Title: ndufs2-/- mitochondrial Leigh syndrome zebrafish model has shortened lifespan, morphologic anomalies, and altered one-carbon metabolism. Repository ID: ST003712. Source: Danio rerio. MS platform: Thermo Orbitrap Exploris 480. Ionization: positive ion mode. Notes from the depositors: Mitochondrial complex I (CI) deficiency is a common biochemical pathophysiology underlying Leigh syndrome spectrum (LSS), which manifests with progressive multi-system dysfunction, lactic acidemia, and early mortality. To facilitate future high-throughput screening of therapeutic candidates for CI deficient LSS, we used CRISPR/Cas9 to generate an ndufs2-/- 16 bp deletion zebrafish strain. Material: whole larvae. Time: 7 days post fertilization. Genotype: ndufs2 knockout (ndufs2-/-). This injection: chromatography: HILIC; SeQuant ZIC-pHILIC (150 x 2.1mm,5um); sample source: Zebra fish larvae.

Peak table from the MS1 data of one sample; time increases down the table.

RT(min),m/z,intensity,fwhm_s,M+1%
3.95,367.095,3.7e5,46,-
3.95,112.896,3.5e5,105,-
3.95,232.130,8.7e4,9,-
3.97,310.926,1.0e5,52,-
3.99,130.159,1.8e6,27,-
3.99,268.015,9.6e4,31,-
3.99,332.332,9.1e4,90,-
4.02,250.988,7.5e5,46,-
4.04,269.102,1.7e5,49,-
4.09,98.919,9.8e4,107,-
4.09,139.915,8.0e4,80,-
4.11,96.922,2.9e5,99,-
4.16,125.108,2.0e5,109,-
4.16,261.132,8.5e4,96,-
4.18,80.948,1.2e5,115,-
4.21,158.154,1.7e5,102,-
4.21,252.050,7.5e4,16,-
4.30,136.062,1.3e6,36,6
4.33,232.155,1.3e6,37,-
4.35,150.113,1.7e6,14,6
4.38,172.095,1.8e5,16,-
4.38,319.137,1.2e5,33,-
4.45,760.587,1.7e6,26,-
4.45,124.087,4.6e5,13,-
4.45,115.123,3.4e5,53,-
4.52,247.167,1.6e6,108,13
4.52,239.107,1.2e5,45,-
4.54,184.145,6.5e5,83,10
4.54,563.287,2.4e5,9,28
4.54,761.305,1.8e5,23,48
4.54,144.928,1.5e5,24,-
4.57,188.201,9.9e5,33,13
4.57,160.902,1.4e5,39,-
4.57,383.332,8.9e4,27,-
4.57,224.078,8.5e4,20,-
4.57,136.048,8.0e4,13,-
4.59,244.155,1.0e6,16,14
4.62,524.372,7.9e5,6,-
4.64,266.139,1.7e6,10,16
4.64,201.124,1.1e5,13,-
